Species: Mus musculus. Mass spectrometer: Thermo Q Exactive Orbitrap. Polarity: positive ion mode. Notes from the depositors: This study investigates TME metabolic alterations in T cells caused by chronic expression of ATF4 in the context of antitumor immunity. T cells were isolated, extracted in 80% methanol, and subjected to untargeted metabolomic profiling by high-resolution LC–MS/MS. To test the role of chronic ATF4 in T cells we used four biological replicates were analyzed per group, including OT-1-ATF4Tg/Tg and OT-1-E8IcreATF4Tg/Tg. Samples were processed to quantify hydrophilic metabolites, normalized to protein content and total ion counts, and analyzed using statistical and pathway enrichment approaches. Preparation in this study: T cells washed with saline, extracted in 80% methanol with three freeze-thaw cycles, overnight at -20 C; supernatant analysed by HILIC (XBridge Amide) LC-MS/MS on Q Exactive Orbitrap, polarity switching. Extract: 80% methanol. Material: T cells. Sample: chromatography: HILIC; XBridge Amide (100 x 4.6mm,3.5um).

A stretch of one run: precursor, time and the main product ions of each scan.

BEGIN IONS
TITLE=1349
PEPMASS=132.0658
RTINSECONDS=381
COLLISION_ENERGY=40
69.070 4
86.096 100
END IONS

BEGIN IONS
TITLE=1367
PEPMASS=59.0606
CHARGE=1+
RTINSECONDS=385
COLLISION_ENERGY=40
53.216 100
END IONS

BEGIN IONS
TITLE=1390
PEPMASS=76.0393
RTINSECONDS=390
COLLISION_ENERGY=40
50.447 41
58.065 100
END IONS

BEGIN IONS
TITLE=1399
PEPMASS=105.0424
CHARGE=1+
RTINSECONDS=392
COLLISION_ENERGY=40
56.109 6
60.045 100
72.948 7
74.231 8
79.509 7
89.042 10
END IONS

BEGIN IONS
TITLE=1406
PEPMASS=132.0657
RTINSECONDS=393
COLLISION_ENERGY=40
69.070 4
86.096 100
END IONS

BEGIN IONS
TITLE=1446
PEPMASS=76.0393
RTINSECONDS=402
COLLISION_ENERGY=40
52.190 38
58.065 100
66.975 45
END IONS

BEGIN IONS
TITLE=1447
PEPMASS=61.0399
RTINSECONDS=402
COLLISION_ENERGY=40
59.695 14
60.045 35
61.029 37
61.040 100
61.048 31
61.319 15
END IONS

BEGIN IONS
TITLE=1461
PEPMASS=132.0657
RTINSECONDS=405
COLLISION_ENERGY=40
69.070 3
86.096 100
END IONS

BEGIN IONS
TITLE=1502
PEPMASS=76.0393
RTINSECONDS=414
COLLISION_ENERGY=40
51.443 26
54.718 29
54.986 25
58.065 100
76.040 34
END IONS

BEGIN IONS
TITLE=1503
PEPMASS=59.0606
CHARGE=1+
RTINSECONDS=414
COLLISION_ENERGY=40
55.175 100
55.621 86
56.340 87
END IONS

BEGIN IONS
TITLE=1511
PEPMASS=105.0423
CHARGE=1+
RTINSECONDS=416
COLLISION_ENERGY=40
56.971 6
60.045 100
88.039 9
89.042 9
END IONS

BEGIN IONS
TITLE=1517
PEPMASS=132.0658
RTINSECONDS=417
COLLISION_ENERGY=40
69.070 3
86.096 100
END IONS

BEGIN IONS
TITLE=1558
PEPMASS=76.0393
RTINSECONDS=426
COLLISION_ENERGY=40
58.065 100
76.039 35
END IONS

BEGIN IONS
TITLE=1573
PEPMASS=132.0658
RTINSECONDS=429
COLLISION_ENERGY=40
69.070 3
86.096 100
END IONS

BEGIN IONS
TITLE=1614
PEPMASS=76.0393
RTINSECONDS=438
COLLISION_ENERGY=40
53.334 20
58.065 100
END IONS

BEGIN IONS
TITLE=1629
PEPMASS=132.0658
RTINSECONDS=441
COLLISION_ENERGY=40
69.070 5
86.096 100
END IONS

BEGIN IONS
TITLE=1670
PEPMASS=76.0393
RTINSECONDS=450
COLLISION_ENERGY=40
57.747 13
58.065 100
61.481 11
69.179 14
END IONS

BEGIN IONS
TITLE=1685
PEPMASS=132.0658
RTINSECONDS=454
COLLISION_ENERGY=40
69.070 3
86.096 100
END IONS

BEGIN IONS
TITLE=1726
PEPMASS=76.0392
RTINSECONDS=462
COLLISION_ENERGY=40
51.681 15
56.515 15
56.871 15
57.215 16
58.065 100
61.329 15
64.503 16
69.373 16
76.039 16
END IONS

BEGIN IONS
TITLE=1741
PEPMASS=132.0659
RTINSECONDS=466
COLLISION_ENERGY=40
69.070 5
86.096 100
END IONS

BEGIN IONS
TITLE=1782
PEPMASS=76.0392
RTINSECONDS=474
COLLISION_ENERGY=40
58.065 100
76.039 28
END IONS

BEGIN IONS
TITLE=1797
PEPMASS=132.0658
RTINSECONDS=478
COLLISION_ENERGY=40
69.070 5
86.096 100
END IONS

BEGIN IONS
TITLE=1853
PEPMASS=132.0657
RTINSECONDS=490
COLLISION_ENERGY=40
69.070 4
86.096 100
END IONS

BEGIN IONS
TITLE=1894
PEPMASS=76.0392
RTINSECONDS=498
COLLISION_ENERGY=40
50.229 14
50.494 15
58.065 100
60.011 16
67.871 17
76.039 31
END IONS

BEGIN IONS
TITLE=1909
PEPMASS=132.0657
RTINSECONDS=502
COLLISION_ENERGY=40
69.070 5
86.096 100
END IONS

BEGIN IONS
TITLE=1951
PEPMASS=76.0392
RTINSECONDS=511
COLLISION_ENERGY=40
56.854 17
58.065 100
73.978 20
END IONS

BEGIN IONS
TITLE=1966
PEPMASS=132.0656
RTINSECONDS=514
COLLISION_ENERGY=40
69.070 6
86.096 100
END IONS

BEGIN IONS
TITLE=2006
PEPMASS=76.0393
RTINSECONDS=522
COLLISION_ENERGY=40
53.232 15
58.065 100
59.678 16
60.639 16
61.176 16
73.079 18
END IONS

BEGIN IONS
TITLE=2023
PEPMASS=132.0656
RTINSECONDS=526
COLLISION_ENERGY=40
69.070 3
86.096 100
END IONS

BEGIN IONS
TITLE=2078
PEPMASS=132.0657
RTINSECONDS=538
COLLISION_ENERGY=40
69.070 3
86.096 100
END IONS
